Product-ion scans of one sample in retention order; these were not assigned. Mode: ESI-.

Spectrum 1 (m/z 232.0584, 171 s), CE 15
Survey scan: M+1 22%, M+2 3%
{"mz": [103.056,124.005,124.040,147.045,164.072,165.072,166.944,168.858,216.861],
 "rel": [24,20,18,100,87,56,21,13,18]}

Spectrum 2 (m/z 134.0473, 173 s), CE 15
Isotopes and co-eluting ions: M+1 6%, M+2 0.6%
{"mz": [92.027,107.035,107.239,134.046],
 "rel": [100,71,53,47]}

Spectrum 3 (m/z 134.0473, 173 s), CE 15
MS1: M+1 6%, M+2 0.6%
{"mz": [114.499,134.046],
 "rel": [35,100]}

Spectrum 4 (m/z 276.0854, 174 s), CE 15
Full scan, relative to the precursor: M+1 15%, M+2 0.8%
{"mz": [89.025,114.901,114.988,147.046,147.190,159.094,164.071,164.076,233.045,233.200],
 "rel": [65,34,33,56,81,20,100,24,21,64]}

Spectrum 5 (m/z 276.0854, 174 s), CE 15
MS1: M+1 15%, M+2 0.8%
{"mz": [85.029,103.911,115.021,146.057,147.046,152.893,160.932,164.070,164.924,189.232],
 "rel": [48,37,52,27,53,40,32,100,45,74]}

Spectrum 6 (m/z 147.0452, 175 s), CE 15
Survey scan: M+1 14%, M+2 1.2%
{"mz": [64.852,67.656],
 "rel": [100,54]}

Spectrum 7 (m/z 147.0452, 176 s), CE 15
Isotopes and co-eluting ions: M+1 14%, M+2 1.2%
{"mz": [91.406],
 "rel": [100]}

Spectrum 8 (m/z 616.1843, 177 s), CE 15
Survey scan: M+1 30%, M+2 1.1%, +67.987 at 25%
{"mz": [92.024,135.031,135.162,136.034,157.012,163.025,164.071,170.121,182.030,187.839,220.005,242.967,267.072,289.056,294.029,319.089,322.091,383.070,429.123,430.131,451.103,483.041,490.662,519.084,519.732,571.070,608.013,616.184],
 "rel": [20,100,3,10,5,11,4,8,5,4,8,7,5,13,10,4,6,4,29,9,31,12,4,4,4,4,5,32]}

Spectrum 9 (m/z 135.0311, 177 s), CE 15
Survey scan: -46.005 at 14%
{"mz": [94.030,135.033],
 "rel": [29,100]}

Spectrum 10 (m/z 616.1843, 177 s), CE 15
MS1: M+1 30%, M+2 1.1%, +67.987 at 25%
{"mz": [92.026,93.022,135.031,135.128,164.073,244.973,249.007,259.936,289.055,297.852,346.054,366.793,406.016,406.926,413.108,429.121,429.132,429.993,430.138,451.101,451.112,452.106,452.116,453.119,482.986,505.969,549.157,616.185],
 "rel": [12,4,100,5,6,5,6,4,6,7,8,3,4,4,3,15,5,3,3,6,10,5,5,3,5,3,6,23]}

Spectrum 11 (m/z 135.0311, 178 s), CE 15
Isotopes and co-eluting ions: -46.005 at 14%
{"mz": [133.015],
 "rel": [100]}

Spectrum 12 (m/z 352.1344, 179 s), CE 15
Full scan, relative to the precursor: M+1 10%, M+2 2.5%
{"mz": [72.009,91.057,96.970,103.056,104.060,113.977,147.045,148.049,164.034,164.071,165.075,165.929,166.079,167.060,167.980,169.061,171.000,186.940,232.059,262.048,286.199],
 "rel": [3,2,3,25,5,2,88,4,1,100,27,1,3,2,2,2,2,1,2,1,2]}

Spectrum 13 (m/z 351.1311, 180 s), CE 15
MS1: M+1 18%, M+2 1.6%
{"mz": [72.009,103.056,104.058,115.992,147.045,148.049,164.072,165.074,351.130],
 "rel": [3,23,2,1,51,6,100,13,5]}

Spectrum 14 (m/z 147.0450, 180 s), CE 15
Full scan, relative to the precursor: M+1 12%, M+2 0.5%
{"mz": [77.040],
 "rel": [100]}

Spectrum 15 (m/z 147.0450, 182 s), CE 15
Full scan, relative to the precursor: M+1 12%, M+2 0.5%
{"mz": [66.280],
 "rel": [100]}

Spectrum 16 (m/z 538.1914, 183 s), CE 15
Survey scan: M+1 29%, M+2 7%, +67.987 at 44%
{"mz": [89.021,91.056,92.058,92.977,103.055,107.033,141.020,144.078,147.045,148.047,164.072,165.075,168.077,187.986,214.027,215.017,276.959,306.007,351.131,352.134,352.146,353.134,373.129,398.164,406.042,413.103,490.449,496.362],
 "rel": [2,2,2,2,8,3,2,2,38,8,100,2,2,2,2,1,2,1,70,13,2,5,2,3,2,2,4,3]}

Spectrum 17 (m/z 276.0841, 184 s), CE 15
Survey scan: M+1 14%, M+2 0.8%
{"mz": [99.907,146.074,164.071,187.004,237.941],
 "rel": [21,19,100,9,25]}

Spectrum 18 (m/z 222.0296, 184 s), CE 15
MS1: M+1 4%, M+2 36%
{"mz": [103.055,145.890,147.044,158.081,158.907,164.071,165.076,166.080],
 "rel": [29,29,100,27,36,86,39,24]}

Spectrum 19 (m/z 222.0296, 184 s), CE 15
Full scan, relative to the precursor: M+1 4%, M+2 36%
{"mz": [147.045,148.049,154.995,164.073],
 "rel": [100,44,62,44]}

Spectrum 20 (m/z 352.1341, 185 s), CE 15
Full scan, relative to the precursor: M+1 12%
{"mz": [60.969,72.011,78.070,79.040,91.056,103.055,104.060,107.881,114.070,120.955,128.870,147.045,148.046,151.964,158.826,162.966,164.071,164.157,164.208,165.075,195.804,197.936,199.188,229.742,232.116,266.158,306.829,319.174],
 "rel": [6,13,5,5,4,21,7,6,12,4,4,89,15,5,4,5,100,5,4,36,5,4,6,12,5,6,7,7]}

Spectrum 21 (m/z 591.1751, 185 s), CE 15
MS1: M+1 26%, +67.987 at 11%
{"mz": [63.978,92.025,113.024,113.986,135.032,147.040,151.923,156.115,164.070,268.844,269.832,283.069,302.979,305.046,306.073,334.149,367.022,397.061,397.086,407.205,424.151,431.794,449.094,455.140,480.395,502.067,505.830,591.179],
 "rel": [4,5,4,5,39,3,3,4,3,6,5,3,3,5,3,7,4,4,4,3,4,3,4,4,4,4,8,100]}

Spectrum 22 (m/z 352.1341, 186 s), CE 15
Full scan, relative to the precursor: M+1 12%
{"mz": [72.010,103.055,104.060,118.066,120.976,147.046,148.042,148.050,148.956,151.027,151.861,152.028,164.072,164.214,165.075,169.012,169.993,186.932,187.108,190.828,221.001,237.923,262.057,267.071,283.061,283.067,284.073,323.136],
 "rel": [4,46,3,3,3,69,4,16,3,58,3,9,100,3,16,5,6,10,5,8,3,9,5,6,6,12,3,3]}

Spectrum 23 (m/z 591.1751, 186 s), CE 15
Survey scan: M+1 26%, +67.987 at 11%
{"mz": [92.025,113.022,113.027,114.029,134.049,135.032,136.035,141.959,151.022,195.911,219.000,247.031,255.962,261.065,278.141,282.921,286.007,332.089,359.065,365.111,407.929,434.237,455.141,471.129,503.065,581.308,591.167,591.182],
 "rel": [29,6,8,7,17,100,5,7,5,5,8,10,12,5,10,5,14,5,8,11,5,8,11,14,10,5,18,51]}

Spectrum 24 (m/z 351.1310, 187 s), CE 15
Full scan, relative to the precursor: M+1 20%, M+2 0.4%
{"mz": [72.009,95.068,103.056,104.061,108.020,118.068,147.045,148.048,149.051,150.146,151.027,152.029,153.032,164.071,165.069,165.075,172.976,173.004,173.010,283.068,284.021,284.076,305.046],
 "rel": [2,1,9,2,17,2,51,10,2,1,100,10,1,70,5,4,2,1,1,20,1,2,6]}

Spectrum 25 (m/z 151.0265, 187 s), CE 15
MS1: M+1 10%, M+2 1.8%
{"mz": [108.017],
 "rel": [100]}

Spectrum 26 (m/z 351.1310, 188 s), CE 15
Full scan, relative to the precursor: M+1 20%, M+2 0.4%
{"mz": [96.973,103.050,103.055,108.018,108.023,116.050,130.961,147.045,150.043,150.129,151.026,152.024,152.029,152.034,164.072,165.075,166.076,173.007,188.948,215.013,232.053,243.009,283.069,284.064,284.073,285.079,285.999,305.002],
 "rel": [2,3,10,2,2,1,1,35,1,1,100,4,8,7,55,8,1,6,1,2,1,2,30,3,1,2,5,3]}

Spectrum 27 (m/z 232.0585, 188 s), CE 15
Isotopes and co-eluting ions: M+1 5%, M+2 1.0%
{"mz": [103.054,103.058,112.009,120.955,138.944,141.002,147.046,148.048,156.896,164.072,164.184,165.075,168.029,216.915,217.773],
 "rel": [24,9,14,8,11,6,87,6,6,100,14,9,15,10,9]}

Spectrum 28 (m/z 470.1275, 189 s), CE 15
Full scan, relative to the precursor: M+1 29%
{"mz": [93.030,102.949,108.021,125.036,134.046,150.943,151.026,151.079,167.015,187.944,209.088,212.138,225.952,249.086,267.094,272.007,283.066,284.006,284.070,291.053,304.854,305.052,309.075,360.983,412.000,412.135,426.991,440.263],
 "rel": [2,3,2,1,3,2,100,2,2,2,2,3,3,2,2,2,69,3,3,6,3,10,2,2,4,5,2,3]}

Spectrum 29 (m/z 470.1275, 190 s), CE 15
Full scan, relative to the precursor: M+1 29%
{"mz": [106.029,141.084,144.070,151.026,152.029,161.107,173.007,174.956,178.975,183.111,200.177,230.852,252.871,267.071,267.094,268.986,282.069,283.068,284.068,289.110,305.968,335.082,336.936,369.045,376.288,384.151,408.269,438.733],
 "rel": [3,4,5,100,7,5,3,3,3,4,4,3,4,12,10,4,3,39,15,4,4,5,3,3,5,4,4,3]}

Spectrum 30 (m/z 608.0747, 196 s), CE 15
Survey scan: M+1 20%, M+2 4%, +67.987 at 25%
{"mz": [78.958,141.066,146.046,147.059,155.049,179.046,185.057,210.083,225.050,242.079,257.044,258.123,272.092,287.917,299.056,306.074,328.043,340.979,341.986,342.992,358.989,360.034,388.979,400.997,401.006,403.126,580.217,608.072],
 "rel": [5,8,3,4,4,3,4,3,5,3,6,4,5,6,4,8,4,36,4,3,16,4,3,6,7,3,3,100]}

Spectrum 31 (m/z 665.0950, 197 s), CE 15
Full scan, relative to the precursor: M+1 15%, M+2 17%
{"mz": [96.969,128.038,144.015,167.045,181.058,184.090,199.015,201.115,235.101,236.066,236.855,237.068,250.074,263.096,273.152,276.061,294.069,295.073,326.042,328.042,328.057,329.041,340.981,358.963,360.029,375.328,409.910,665.095],
 "rel": [8,4,5,13,8,5,4,5,4,33,5,6,8,23,6,7,15,9,100,5,22,4,5,5,17,5,6,48]}

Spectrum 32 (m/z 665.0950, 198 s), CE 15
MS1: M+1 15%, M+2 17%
{"mz": [127.052,128.034,128.039,167.041,173.033,175.049,193.061,209.038,221.053,225.037,230.869,236.064,248.063,254.076,263.097,264.098,294.069,306.073,326.042,327.044,328.057,360.053,503.342,536.046,582.616,606.292,608.075,665.096],
 "rel": [9,5,10,14,6,6,12,8,7,13,5,29,4,4,45,7,56,5,100,18,43,5,5,5,5,5,7,83]}

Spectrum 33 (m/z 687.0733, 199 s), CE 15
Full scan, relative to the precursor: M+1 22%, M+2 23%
{"mz": [97.041,127.976,154.098,167.045,193.059,199.018,225.033,229.108,232.947,236.060,236.066,242.008,248.050,272.089,275.033,292.042,304.056,316.051,317.054,326.042,328.060,348.026,349.742,350.039,383.057,413.988,602.256,687.077],
 "rel": [13,9,8,12,10,10,23,21,9,14,18,9,8,19,8,8,18,42,16,29,18,50,15,19,10,10,11,100]}

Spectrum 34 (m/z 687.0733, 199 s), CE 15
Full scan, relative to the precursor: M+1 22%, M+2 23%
{"mz": [143.047,150.019,167.045,181.059,210.083,210.088,214.936,236.063,239.011,254.077,272.087,273.091,285.078,304.057,306.074,316.053,317.062,318.059,326.040,328.058,347.697,348.022,350.023,350.041,365.224,406.007,607.111,687.079],
 "rel": [13,9,16,9,8,19,10,21,10,10,30,16,25,7,18,42,14,9,28,7,8,20,7,24,8,17,12,100]}

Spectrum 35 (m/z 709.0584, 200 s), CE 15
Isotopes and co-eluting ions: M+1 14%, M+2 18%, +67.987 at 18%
{"mz": [78.961,167.044,219.039,221.054,221.105,236.066,248.065,292.057,294.071,308.954,326.041,327.046,328.061,329.858,334.944,360.028,394.925,397.850,412.733,415.207,448.004,469.996,534.360,539.656,640.816,661.997,681.013,709.055],
 "rel": [9,16,12,12,15,55,16,11,29,9,100,11,11,10,9,18,13,21,11,10,14,9,10,10,12,9,11,71]}

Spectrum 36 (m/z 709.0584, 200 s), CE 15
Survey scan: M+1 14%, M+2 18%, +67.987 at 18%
{"mz": [150.016,164.070,193.061,236.065,251.935,284.998,294.073,310.044,324.028,326.042,328.055,369.899,390.960,439.024,485.135,491.420,504.876,506.791,506.997,519.727,541.962,562.988,580.718,645.110,646.102,647.085,666.005,709.057],
 "rel": [19,14,19,60,20,14,30,21,17,100,14,13,22,15,23,18,16,22,14,15,18,27,24,20,17,19,17,97]}

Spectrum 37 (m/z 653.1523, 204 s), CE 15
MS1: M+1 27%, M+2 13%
{"mz": [130.065,143.044,160.005,169.061,177.070,226.123,241.013,252.100,275.149,296.085,296.091,306.072,306.079,314.098,317.876,325.010,328.057,330.076,340.983,346.071,347.072,348.088,349.089,368.926,445.241,448.851,651.266,653.151],
 "rel": [11,23,29,13,16,12,11,11,13,46,14,28,29,13,12,16,15,28,12,20,16,96,13,11,10,13,16,100]}

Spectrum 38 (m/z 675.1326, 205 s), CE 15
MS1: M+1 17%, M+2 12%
{"mz": [142.819,150.018,157.043,170.052,191.044,209.055,236.068,246.050,278.070,278.076,312.953,313.188,326.041,328.059,329.069,336.078,368.049,368.058,369.055,370.065,371.069,377.213,495.001,573.126,609.079,625.999,661.703,675.134],
 "rel": [5,6,8,9,6,6,12,6,7,27,8,5,25,16,6,27,36,21,17,25,6,6,9,10,5,6,10,100]}

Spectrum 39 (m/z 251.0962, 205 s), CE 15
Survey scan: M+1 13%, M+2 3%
{"mz": [129.026,138.856,139.035,158.087,175.936],
 "rel": [64,23,52,100,64]}

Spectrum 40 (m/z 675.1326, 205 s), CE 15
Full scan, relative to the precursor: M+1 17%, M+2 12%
{"mz": [128.034,150.017,207.041,209.053,219.039,221.055,224.074,236.065,247.035,249.048,263.064,278.073,290.075,292.960,293.094,328.040,328.059,336.078,368.053,369.055,370.068,371.082,402.044,403.047,608.073,630.048,651.649,675.134],
 "rel": [9,10,7,15,12,8,7,17,10,8,9,20,11,6,6,12,11,21,55,16,49,12,8,14,7,9,7,100]}

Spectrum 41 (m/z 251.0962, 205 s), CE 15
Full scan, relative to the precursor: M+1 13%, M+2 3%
{"mz": [101.031,116.905,117.048,117.089,142.065,161.085],
 "rel": [60,64,76,60,100,92]}

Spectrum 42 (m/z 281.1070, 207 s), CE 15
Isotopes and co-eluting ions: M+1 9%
{"mz": [100.023,101.029,108.058,108.925,131.040,131.896,135.066,135.933,137.080,150.067,151.027,165.078,172.089,173.013,174.085,178.902,190.044,194.943,196.919,199.052,206.075,216.915,217.108,218.115,219.115,223.073,251.258,264.911],
 "rel": [35,29,26,17,17,21,29,38,28,48,85,24,45,27,35,38,17,34,21,31,31,30,100,37,26,36,73,37]}

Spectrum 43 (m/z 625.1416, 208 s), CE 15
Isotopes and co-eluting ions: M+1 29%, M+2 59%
{"mz": [126.002,130.886,146.076,156.011,165.077,189.112,203.100,204.009,217.106,217.111,219.950,221.967,251.095,252.100,272.011,282.013,286.995,309.036,309.044,313.018,315.014,315.037,343.028,344.036,345.026,346.024,589.894,625.139],
 "rel": [4,3,6,6,3,4,4,3,8,6,3,8,4,4,5,3,3,4,3,23,5,5,100,9,41,7,3,24]}

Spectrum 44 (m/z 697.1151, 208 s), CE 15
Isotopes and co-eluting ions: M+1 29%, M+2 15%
{"mz": [129.039,135.054,143.048,170.045,208.046,209.054,225.030,239.066,267.075,272.089,278.075,296.088,304.051,314.102,326.040,328.060,336.084,348.085,368.052,370.072,378.321,404.001,555.756,571.880,628.939,650.030,679.103,697.118],
 "rel": [8,11,20,8,9,18,11,16,9,10,19,20,13,8,12,11,9,38,18,22,19,14,17,9,10,10,21,100]}

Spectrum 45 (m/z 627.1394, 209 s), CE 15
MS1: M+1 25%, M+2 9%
{"mz": [156.012,157.015,191.938,217.108,219.117,222.985,223.962,240.928,251.098,252.098,253.046,266.020,300.005,311.311,313.018,315.015,343.027,344.028,344.034,345.026,346.028,357.120,367.186,393.068,492.801,582.046,595.264,627.139],
 "rel": [9,6,5,20,5,4,9,5,8,5,6,8,9,6,9,27,30,6,16,100,14,4,5,5,4,6,6,41]}

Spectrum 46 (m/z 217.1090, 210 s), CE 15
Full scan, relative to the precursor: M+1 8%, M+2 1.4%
{"mz": [137.062,162.983,172.091],
 "rel": [90,100,99]}

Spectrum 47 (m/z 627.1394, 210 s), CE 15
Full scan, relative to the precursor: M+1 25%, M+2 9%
{"mz": [98.060,139.906,191.942,203.082,217.109,217.114,221.948,228.999,243.088,251.095,252.096,300.004,307.027,311.039,312.950,315.015,316.019,343.029,344.030,345.027,346.022,346.031,401.998,408.058,426.360,475.676,597.129,627.141],
 "rel": [4,3,6,3,14,6,10,4,5,4,3,4,3,3,3,20,3,20,17,100,3,14,4,4,3,4,4,28]}

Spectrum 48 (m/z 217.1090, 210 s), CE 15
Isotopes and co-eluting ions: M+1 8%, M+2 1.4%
{"mz": [147.044],
 "rel": [100]}

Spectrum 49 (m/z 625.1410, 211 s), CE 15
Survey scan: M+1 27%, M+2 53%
{"mz": [96.918,126.001,137.908,156.011,156.887,158.033,165.077,189.116,217.108,219.949,221.947,251.095,269.993,279.028,281.031,298.005,300.024,307.029,311.042,313.018,314.017,315.017,343.028,344.033,345.026,349.352,625.137,625.146],
 "rel": [3,3,4,4,2,2,4,3,11,7,2,8,3,3,3,3,3,3,4,16,2,7,100,19,55,4,19,11]}

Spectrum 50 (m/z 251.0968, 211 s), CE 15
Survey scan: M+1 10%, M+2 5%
{"mz": [93.045,130.032,134.026,137.085,148.066,152.166,165.991,186.931,187.107,189.115,190.956,208.072,217.105,217.111],
 "rel": [60,100,93,33,54,37,47,63,60,53,54,42,32,47]}

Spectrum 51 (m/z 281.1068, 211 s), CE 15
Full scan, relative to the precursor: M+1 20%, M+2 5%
{"mz": [98.114,100.023,102.040,108.056,118.039,122.073,130.034,135.029,135.058,137.083,141.022,146.070,146.074,151.026,151.069,152.026,154.022,165.079,172.090,173.090,174.106,180.030,189.114,191.014,217.109,218.110,233.085,236.020],
 "rel": [18,11,12,20,12,11,20,66,16,76,12,25,13,26,18,16,15,47,24,17,19,22,34,28,100,27,13,15]}

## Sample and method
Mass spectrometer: Waters SYNAPT G2-S
